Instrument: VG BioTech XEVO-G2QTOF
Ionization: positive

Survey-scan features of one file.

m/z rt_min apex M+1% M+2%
149.930 12.95 1.3e2 - -
242.980 12.95 1.2e2 - -
199.993 12.95 1.2e2 - -
182.963 12.96 3.4e2 - -
156.992 12.96 2.0e2 - -
130.011 12.96 1.9e2 - -
140.953 12.96 1.8e2 - -
143.959 12.96 1.6e2 - -
137.988 12.97 2.8e2 - -
199.987 12.97 2.2e2 - -
239.890 12.97 1.2e2 - -
137.966 12.97 1.2e2 - -
98.511 12.98 3.6e2 - -
234.956 12.98 1.7e2 - -
226.975 12.98 1.2e2 - -
161.466 12.99 1.5e2 - -
90.506 13.00 3.8e2 - -
156.989 13.00 2.0e2 - -
180.994 13.01 2.0e2 - -
181.978 13.01 1.9e2 - -
200.997 13.01 1.4e2 - -
180.989 13.03 3.1e2 - -
158.002 13.03 2.9e2 - -
125.965 13.03 1.8e2 - -
90.007 13.07 2.6e2 - -
137.960 13.08 1.9e2 - -
111.983 13.08 1.8e2 - -
147.970 13.08 1.8e2 - -
165.980 13.08 1.6e2 - -
170.967 13.08 1.5e2 - -
114.969 13.08 1.4e2 - -
154.968 13.09 3.9e2 - -
219.926 13.09 2.2e2 - -
139.983 13.09 2.2e2 - -
126.954 13.09 1.3e2 - -
143.956 13.10 1.9e2 - -
137.967 13.10 1.7e2 - -
158.000 13.10 1.6e2 - -
187.958 13.10 1.4e2 - -
169.961 13.11 3.0e2 - -
172.956 13.11 1.8e2 - -
155.994 13.11 1.3e2 - -
258.883 13.12 3.1e2 - -
97.962 13.12 1.4e2 - -
159.962 13.13 3.4e2 - -
131.967 13.13 1.5e2 - -
114.963 13.14 1.4e2 - -
156.970 13.16 2.3e2 - -
111.521 13.16 1.8e2 - -
127.968 13.16 1.5e2 - -
169.964 13.17 2.0e2 - -
178.988 13.17 1.5e2 - -
195.994 13.22 2.2e2 - -
200.971 13.22 1.5e2 - -
183.967 13.22 1.2e2 - -
137.963 13.25 1.3e2 - -
142.958 13.26 3.7e2 - -
275.896 13.26 1.5e2 - -
172.955 13.27 2.0e2 - -
142.966 13.27 1.8e2 - -
111.984 13.28 1.9e2 - -
145.953 13.28 1.7e2 - -
183.992 13.28 1.6e2 - -
156.966 13.29 3.2e2 - -
234.948 13.29 1.6e2 - -
178.992 13.29 1.2e2 - -
128.971 13.30 2.6e2 - -
114.969 13.30 1.7e2 - -
169.961 13.30 1.4e2 - -
135.942 13.33 1.6e2 - -
145.949 13.33 1.3e2 - -
183.986 13.34 2.0e2 - -
158.002 13.34 1.9e2 - -
96.960 13.35 4.1e2 - -
154.965 13.36 3.0e2 - -
117.937 13.36 1.3e2 - -
163.941 13.36 3.0e2 - -
139.963 13.37 4.3e2 - -
112.956 13.37 1.8e2 - -
145.924 13.37 1.2e2 - -
184.959 13.39 1.3e2 - -
186.987 13.39 1.2e2 - -
241.882 13.40 2.0e2 - -
187.956 13.40 1.5e2 - -
154.994 13.41 1.7e2 - -
275.888 13.41 1.7e2 - -
118.940 13.43 2.9e2 - -
161.969 13.43 1.6e2 - -
183.962 13.43 1.3e2 - -
157.997 13.43 1.2e2 - -
199.988 13.43 2.1e2 - -
171.998 13.47 2.0e2 - -
154.963 13.47 1.9e2 - -
126.955 13.47 1.2e2 - -
111.018 13.48 1.2e2 - -
172.979 13.49 1.3e2 - -
142.961 13.49 4.3e2 - -
89.937 13.51 1.3e2 - -
184.960 13.51 1.2e2 - -
187.967 13.52 1.2e2 - -
96.961 13.52 2.4e2 - -
182.962 13.52 2.2e2 - -
114.970 13.52 1.4e2 - -
199.986 13.52 1.3e2 - -
159.960 13.53 2.0e2 - -
258.886 13.53 2.5e2 - -
154.971 13.53 1.6e2 - -
107.950 13.54 2.7e2 - -
145.928 13.54 2.7e2 - -
169.973 13.54 2.2e2 - -
145.954 13.56 1.6e2 - -
169.980 13.56 1.5e2 - -
246.861 13.58 1.4e2 - -
191.940 13.58 1.2e2 - -
193.930 13.58 1.7e2 - -
156.969 13.59 1.4e2 - -
199.985 13.59 1.2e2 - -
97.969 13.61 3.5e2 - -
163.942 13.61 3.4e2 - -
156.962 13.61 1.7e2 - -
112.954 13.61 1.4e2 - -
276.895 13.62 1.6e2 - -
171.993 13.63 1.8e2 - -
117.935 13.63 2.6e2 - -
114.973 13.64 1.4e2 - -
146.940 13.65 2.4e2 - -
193.933 13.65 1.3e2 - -
164.947 13.65 2.1e2 - -
184.979 13.66 1.6e2 - -
114.968 13.66 1.3e2 - -
163.939 13.66 3.9e2 - -
100.934 13.66 2.0e2 - -
186.981 13.66 2.0e2 - -
161.968 13.66 1.9e2 - -
258.884 13.66 1.8e2 - -
147.931 13.67 1.4e2 - -
172.973 13.67 1.3e2 - -
119.944 13.67 1.2e2 - -
161.974 13.68 1.4e2 - -
145.928 13.68 2.9e2 - -
117.931 13.68 1.6e2 - -
171.991 13.68 1.3e2 - -
156.965 13.69 2.0e2 - -
117.938 13.69 1.8e2 - -
187.967 13.70 1.2e2 - -
136.953 13.70 4.0e2 - -
186.977 13.71 1.5e2 - -
154.989 13.71 1.4e2 - -
161.968 13.71 2.0e2 - -
172.977 13.71 1.3e2 - -
153.126 13.71 1.2e2 - -
131.928 13.72 1.2e2 - -
159.962 13.72 1.9e2 - -
140.996 13.72 1.8e2 - -
117.931 13.74 2.3e2 - -
143.956 13.77 3.1e2 - -
258.885 13.77 2.3e2 - -
164.951 13.77 1.8e2 - -
154.965 13.77 1.5e2 - -
263.872 13.77 1.3e2 - -
193.928 13.78 1.4e2 - -
202.954 13.78 1.4e2 - -
146.939 13.80 3.8e2 - -
164.947 13.80 2.7e2 - -
97.969 13.81 3.3e2 - -
100.932 13.81 1.5e2 - -
235.872 13.82 1.5e2 - -
154.968 13.83 1.5e2 - -
131.969 13.83 1.4e2 - -
263.865 13.84 1.2e2 - -
184.990 13.85 1.7e2 - -
241.885 13.85 1.5e2 - -
187.965 13.85 1.4e2 - -
137.963 13.85 1.2e2 - -
182.961 13.85 2.5e2 - -
142.961 13.86 4.1e2 - -
145.926 13.86 2.2e2 - -
119.944 13.86 1.3e2 - -
128.955 13.87 3.4e2 - -
96.961 13.87 1.4e2 - -
154.965 13.87 1.3e2 - -
136.950 13.88 2.7e2 - -
182.965 13.89 1.8e2 - -
241.882 13.89 1.2e2 - -
145.929 13.89 2.6e2 - -
116.948 13.89 1.3e2 - -
107.950 13.92 2.7e2 - -
258.884 13.92 2.1e2 - -
136.953 13.93 3.8e2 - -
186.978 13.95 1.4e2 - -
100.929 13.95 1.3e2 - -
145.954 13.96 1.9e2 - -
154.970 13.96 1.6e2 - -
182.958 13.96 1.2e2 - -
131.928 13.96 1.4e2 - -
164.943 13.97 1.7e2 - -
235.872 13.99 1.7e2 - -
241.885 13.99 1.6e2 - -
186.952 14.00 3.2e2 - -
99.969 14.00 1.2e2 - -
147.935 14.00 1.5e2 - -
146.942 14.01 1.8e2 - -
235.868 14.02 1.3e2 - -
100.929 14.03 1.4e2 - -
164.947 14.03 2.3e2 - -
187.965 14.04 1.5e2 - -
146.936 14.04 3.5e2 - -
142.959 14.04 3.1e2 - -
116.948 14.05 1.7e2 - -
145.934 14.05 1.7e2 - -
182.962 14.05 1.4e2 - -
96.963 14.08 1.4e2 - -
145.953 14.09 1.7e2 - -
114.970 14.10 1.2e2 - -
139.961 14.11 3.6e2 - -
142.962 14.13 2.5e2 - -
145.927 14.13 2.8e2 - -
142.957 14.13 2.0e2 - -
154.966 14.13 1.3e2 - -
258.886 14.14 1.5e2 - -
146.935 14.16 2.9e2 - -
161.969 14.17 1.4e2 - -
158.004 14.17 1.3e2 - -
146.938 14.18 2.7e2 - -
241.885 14.18 1.3e2 - -
136.954 14.19 2.8e2 - -
171.993 14.19 1.3e2 - -
153.129 14.19 1.3e2 - -
154.968 14.20 1.5e2 - -
184.984 14.20 2.4e2 - -
96.961 14.20 1.4e2 - -
145.953 14.23 1.3e2 - -
163.936 14.24 3.3e2 - -
136.950 14.24 2.6e2 - -
156.964 14.25 2.1e2 - -
184.986 14.29 2.9e2 - -
146.934 14.29 1.3e2 - -
117.934 14.30 3.7e2 - -
97.971 14.30 1.8e2 - -
182.964 14.30 1.7e2 - -
161.971 14.30 1.6e2 - -
164.944 14.31 1.7e2 - -
146.930 14.31 1.2e2 - -
89.939 14.31 1.5e2 - -
142.960 14.32 3.3e2 - -
171.995 14.33 2.1e2 - -
142.964 14.34 1.6e2 - -
154.967 14.35 1.3e2 - -
187.959 14.35 1.6e2 - -
193.927 14.35 1.2e2 - -
107.950 14.38 3.3e2 - -
145.929 14.39 3.3e2 - -
156.966 14.39 2.4e2 - -
117.938 14.39 2.0e2 - -
153.958 14.39 1.2e2 - -
153.128 14.41 1.6e2 - -
161.969 14.41 1.2e2 - -
159.964 14.42 3.1e2 - -
187.961 14.42 1.9e2 - -
96.962 14.43 1.8e2 - -
171.988 14.44 1.2e2 - -
139.960 14.44 2.3e2 - -
145.955 14.44 1.3e2 - -
154.965 14.48 1.9e2 - -
164.946 14.48 1.5e2 - -
139.963 14.49 3.4e2 - -
142.958 14.49 2.2e2 - -
107.947 14.50 2.2e2 - -
146.940 14.50 1.4e2 - -
96.960 14.53 2.1e2 - -
164.942 14.53 1.4e2 - -
140.993 14.53 1.2e2 - -
182.962 14.54 1.4e2 - -
156.964 14.55 2.5e2 - -
142.964 14.55 2.5e2 - -
171.992 14.55 1.5e2 - -
145.926 14.56 3.0e2 - -
169.975 14.56 1.4e2 - -
143.958 14.56 4.0e2 - -
164.948 14.58 1.2e2 - -
145.933 14.59 2.1e2 - -
136.950 14.59 2.1e2 - -
96.960 14.61 2.1e2 - -
139.964 14.62 3.3e2 - -
171.996 14.62 1.6e2 - -
184.985 14.64 2.9e2 20 -
136.951 14.64 2.0e2 - -
139.959 14.64 1.8e2 - -
156.963 14.69 1.6e2 - -
147.928 14.69 1.5e2 - -
182.958 14.70 1.4e2 - -
156.968 14.70 1.9e2 - -
143.954 14.70 1.7e2 - -
145.932 14.71 1.4e2 - -
187.960 14.72 1.4e2 - -
114.968 14.72 1.3e2 - -
97.969 14.72 3.5e2 - -
275.891 14.72 1.7e2 - -
184.984 14.74 2.5e2 - -
154.968 14.74 1.5e2 - -
142.958 14.75 2.8e2 - -
139.962 14.75 2.4e2 - -
142.962 14.76 2.5e2 - -
113.969 14.76 1.4e2 - -
145.928 14.77 3.1e2 - -
146.935 14.77 1.5e2 - -
202.950 14.77 1.3e2 - -
169.973 14.77 1.7e2 - -
156.967 14.78 1.7e2 - -
117.930 14.78 2.6e2 - -
171.992 14.80 1.8e2 - -
140.995 14.81 1.3e2 - -
139.964 14.82 2.6e2 - -
89.940 14.82 1.4e2 - -
182.962 14.84 1.7e2 - -
145.955 14.86 1.5e2 - -
131.927 14.86 1.2e2 - -
161.970 14.87 1.5e2 - -
154.967 14.87 1.2e2 - -
156.963 14.87 2.2e2 - -
129.953 14.87 1.2e2 - -
143.959 14.88 3.1e2 - -
182.962 14.88 1.7e2 - -
186.983 14.88 1.3e2 - -
184.987 14.91 3.0e2 - -
117.937 14.93 2.1e2 - -
147.934 14.93 1.2e2 - -
136.953 14.94 1.4e2 - -
187.959 14.94 1.3e2 - -
